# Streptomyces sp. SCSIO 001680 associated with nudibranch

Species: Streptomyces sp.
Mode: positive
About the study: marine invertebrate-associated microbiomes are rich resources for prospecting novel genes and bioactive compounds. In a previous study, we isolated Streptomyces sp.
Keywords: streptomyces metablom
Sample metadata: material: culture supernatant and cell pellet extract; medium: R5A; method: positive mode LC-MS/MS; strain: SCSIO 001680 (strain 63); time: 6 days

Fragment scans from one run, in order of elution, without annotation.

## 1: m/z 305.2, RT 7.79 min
strong (>30%): 273.2 305.2
medium (5-30%): 91.1 93.2 105.1 119.2 131.2 199.2 255.2 291.2

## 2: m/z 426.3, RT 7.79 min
strong (>30%): 394.3 426.3
medium (5-30%): 188.2 230.2 244.2 246.2 286.2 318.2 352.2 376.3

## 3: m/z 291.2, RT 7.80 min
strong (>30%): 91.1 105.1 121.1 175.2 231.2 291.2
medium (5-30%): 133.2 203.2 213.2 259.2

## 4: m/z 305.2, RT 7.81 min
strong (>30%): 273.2 305.2
medium (5-30%): 91.1 105.1 119.2 159.2 199.2 217.2 255.2 291.2

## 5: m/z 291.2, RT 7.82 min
strong (>30%): 91.1 105.1 119.2 121.1 133.2 175.2 203.2 231.2 259.2 291.2

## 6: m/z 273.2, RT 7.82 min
strong (>30%): 273.2
medium (5-30%): 79.1 91.1 105.1 119.2 129.1 133.1 135.1 147.1 175.1

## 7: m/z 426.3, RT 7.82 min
strong (>30%): 394.3 426.3
medium (5-30%): 188.2 230.2 244.2 246.2 286.2 318.2 376.3 408.3

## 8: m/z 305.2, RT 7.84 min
strong (>30%): 273.2
medium (5-30%): 91.1 93.2 105.1 119.2 159.2 199.2 255.2 291.2 305.2

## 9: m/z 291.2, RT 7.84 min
strong (>30%): 91.1 105.1 121.1 175.2 291.2
medium (5-30%): 119.2 203.2 213.2 231.2 259.2

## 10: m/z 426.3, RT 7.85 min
strong (>30%): 426.3
medium (5-30%): 188.2 230.2 244.2 246.2 286.2 318.2 376.3 394.3 408.3

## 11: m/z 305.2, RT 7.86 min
strong (>30%): 273.2 305.2
medium (5-30%): 91.1 93.2 105.1 117.1 119.2 199.2 255.2 291.2

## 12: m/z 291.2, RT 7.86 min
strong (>30%): 91.1 105.1 121.1 175.2 291.2
medium (5-30%): 133.2 203.2 213.2 231.2 259.2

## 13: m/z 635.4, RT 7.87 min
strong (>30%): 327.2 329.2 331.2

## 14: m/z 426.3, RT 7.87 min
strong (>30%): 426.3
medium (5-30%): 80.1 188.2 226.2 230.2 244.2 246.2 286.2 318.2 408.3

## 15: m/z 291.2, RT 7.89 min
strong (>30%): 91.1 105.1 119.2 121.1 175.2 231.2 291.2
medium (5-30%): 133.2 203.2 259.2

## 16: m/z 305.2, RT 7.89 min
strong (>30%): 117.1 273.2 305.2
medium (5-30%): 91.1 105.1 131.2 145.2 191.2 247.2 291.2

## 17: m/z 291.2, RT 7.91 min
strong (>30%): 91.1 105.1 121.1 175.2
medium (5-30%): 203.2 205.2 213.2 231.2 259.2 291.2

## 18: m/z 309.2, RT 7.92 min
strong (>30%): 91.1 105.1 121.1 175.2 291.2
medium (5-30%): 117.1 119.2 205.2 231.2 259.2

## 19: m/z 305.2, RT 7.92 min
strong (>30%): 91.1 117.1 191.2 273.2 305.2
medium (5-30%): 105.1 121.1 131.2 145.2 247.2

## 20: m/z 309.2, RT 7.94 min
strong (>30%): 91.1 105.1 117.1 121.1 175.2 191.2 291.2
medium (5-30%): 205.2 231.2 259.2

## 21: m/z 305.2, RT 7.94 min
strong (>30%): 117.1 145.2 273.2 305.2
medium (5-30%): 91.1 105.1 173.1 191.2 227.2 255.2

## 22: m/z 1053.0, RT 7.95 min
strong (>30%): 1052.9
medium (5-30%): 86.2 130.1 357.2 996.4 1038.9
weak (<5%): 159.1 973.4 987.4 1043.9

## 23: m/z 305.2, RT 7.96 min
strong (>30%): 117.1 145.2 273.2 305.2
medium (5-30%): 91.1 105.1 173.1 191.2 255.2 291.2

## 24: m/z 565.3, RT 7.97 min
strong (>30%): 433.3 565.3
medium (5-30%): 109.2 135.2 147.2 187.2 375.3 415.3
weak (<5%): 81.1

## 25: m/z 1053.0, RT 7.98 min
strong (>30%): 1052.9
medium (5-30%): 86.2 130.1 357.2 996.4 1039.0
weak (<5%): 159.1 973.4 986.9 1043.4

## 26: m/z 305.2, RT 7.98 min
strong (>30%): 145.2 273.2 305.2
medium (5-30%): 91.1 105.1 117.1 173.1 191.2 255.2 291.2

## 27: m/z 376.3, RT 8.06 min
strong (>30%): 376.3
medium (5-30%): 209.2 218.2 275.2 292.2 302.2
weak (<5%): 126.1

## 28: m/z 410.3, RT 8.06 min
strong (>30%): 228.2 302.2 378.3 410.3
medium (5-30%): 200.2 230.2 260.2 270.2 286.2 361.2

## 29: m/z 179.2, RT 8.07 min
strong (>30%): 97.1 109.1 179.2
medium (5-30%): 79.1 110.1 123.1

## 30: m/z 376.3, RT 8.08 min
strong (>30%): 376.3
medium (5-30%): 209.2 218.2 275.2 292.2 302.2
weak (<5%): 126.1 191.2
